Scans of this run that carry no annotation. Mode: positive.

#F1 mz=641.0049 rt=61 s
mz=320.9606 int=40; mz=380.6976 int=33; mz=382.8698 int=30; mz=388.8819 int=32; mz=427.1493 int=29; mz=443.3562 int=29; mz=452.9758 int=27; mz=494.8493 int=25; mz=495.1856 int=23; mz=536.4106 int=25; mz=536.8029 int=23; mz=540.9291 int=35; mz=602.0207 int=100; mz=622.0527 int=36

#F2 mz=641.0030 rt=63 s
mz=122.0578 int=21; mz=273.8976 int=21; mz=320.9482 int=29; mz=391.9570 int=21; mz=396.3998 int=32; mz=434.8216 int=23; mz=474.7783 int=24; mz=475.3574 int=26; mz=502.8116 int=25; mz=518.0186 int=22; mz=525.2987 int=30; mz=536.7178 int=22; mz=550.7784 int=25; mz=602.0216 int=100

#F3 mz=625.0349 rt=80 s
mz=393.9713 int=3; mz=415.9701 int=2; mz=455.9898 int=2; mz=475.9937 int=2; mz=477.9897 int=5; mz=540.0068 int=13; mz=558.0168 int=5; mz=622.0289 int=100; mz=623.0316 int=18

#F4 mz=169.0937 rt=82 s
mz=84.9597 int=100; mz=91.0561 int=10; mz=96.0793 int=8; mz=100.0216 int=6; mz=100.9887 int=6; mz=102.9708 int=7; mz=111.0735 int=7; mz=116.9660 int=6; mz=134.8929 int=4; mz=139.1259 int=10; mz=148.9657 int=10; mz=149.1083 int=11; mz=152.9614 int=11

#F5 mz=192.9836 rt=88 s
mz=86.9523 int=10; mz=89.9413 int=8; mz=90.9046 int=9; mz=105.0702 int=10; mz=107.0511 int=24; mz=132.0038 int=8; mz=133.9268 int=9; mz=135.0440 int=100; mz=138.1267 int=13; mz=146.9725 int=11; mz=151.9323 int=8; mz=160.9108 int=10; mz=163.9597 int=9; mz=186.9368 int=11

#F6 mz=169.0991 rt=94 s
mz=84.9599 int=100; mz=86.9542 int=5; mz=92.8997 int=7; mz=105.0433 int=7; mz=108.0220 int=4; mz=109.0626 int=7; mz=115.9687 int=7; mz=123.0141 int=9; mz=126.9609 int=7; mz=129.0180 int=10; mz=146.0281 int=9; mz=148.9663 int=5

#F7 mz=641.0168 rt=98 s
mz=288.9250 int=23; mz=365.8117 int=25; mz=384.8119 int=36; mz=438.8534 int=56; mz=449.7299 int=32; mz=455.9973 int=25; mz=500.7861 int=41; mz=510.5952 int=44; mz=601.8278 int=29; mz=602.0189 int=100; mz=603.0320 int=28; mz=603.1461 int=28; mz=605.6287 int=24; mz=620.0655 int=23

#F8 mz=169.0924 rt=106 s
mz=84.9590 int=100; mz=85.9648 int=10; mz=86.9650 int=8; mz=88.0127 int=6; mz=88.9540 int=11; mz=92.0577 int=6; mz=94.0614 int=9; mz=102.9706 int=10; mz=105.0408 int=6; mz=108.9103 int=6; mz=137.0149 int=8; mz=141.9677 int=9; mz=143.9836 int=7; mz=150.0907 int=8

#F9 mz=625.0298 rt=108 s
mz=393.9716 int=4; mz=413.9783 int=3; mz=415.9739 int=2; mz=455.9882 int=3; mz=475.9947 int=4; mz=477.9890 int=5; mz=540.0076 int=13; mz=541.0121 int=2; mz=558.0190 int=5; mz=622.0290 int=100; mz=623.0333 int=17

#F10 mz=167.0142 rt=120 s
mz=80.9428 int=8; mz=84.9587 int=100; mz=85.9639 int=5; mz=96.0435 int=5; mz=102.9678 int=13; mz=103.0546 int=16; mz=104.0576 int=6; mz=109.0710 int=9; mz=119.0007 int=8; mz=119.9568 int=6; mz=121.0765 int=7; mz=125.9856 int=6; mz=140.0818 int=7; mz=161.0444 int=7

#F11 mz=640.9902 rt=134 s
mz=198.9288 int=22; mz=275.0421 int=38; mz=290.9269 int=24; mz=297.9427 int=29; mz=415.8388 int=22; mz=430.3613 int=22; mz=434.7970 int=25; mz=520.8608 int=23; mz=521.9534 int=22; mz=572.3300 int=30; mz=582.0183 int=34; mz=602.0219 int=100; mz=622.0198 int=51; mz=640.9965 int=33

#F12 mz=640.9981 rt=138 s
mz=176.1019 int=29; mz=226.1337 int=29; mz=458.5320 int=44; mz=473.2416 int=28; mz=484.8468 int=28; mz=494.6874 int=39; mz=519.1031 int=33; mz=521.3420 int=47; mz=522.3336 int=33; mz=562.0139 int=35; mz=563.6726 int=33; mz=602.0097 int=97; mz=622.0353 int=37; mz=640.9960 int=100

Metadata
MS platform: maXis
Study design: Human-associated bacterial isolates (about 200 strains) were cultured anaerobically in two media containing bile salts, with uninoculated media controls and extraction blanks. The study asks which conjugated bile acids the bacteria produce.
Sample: method: polar C18 reverse phase, positive ESI, maXis Q-ToF; run type: blank
Project: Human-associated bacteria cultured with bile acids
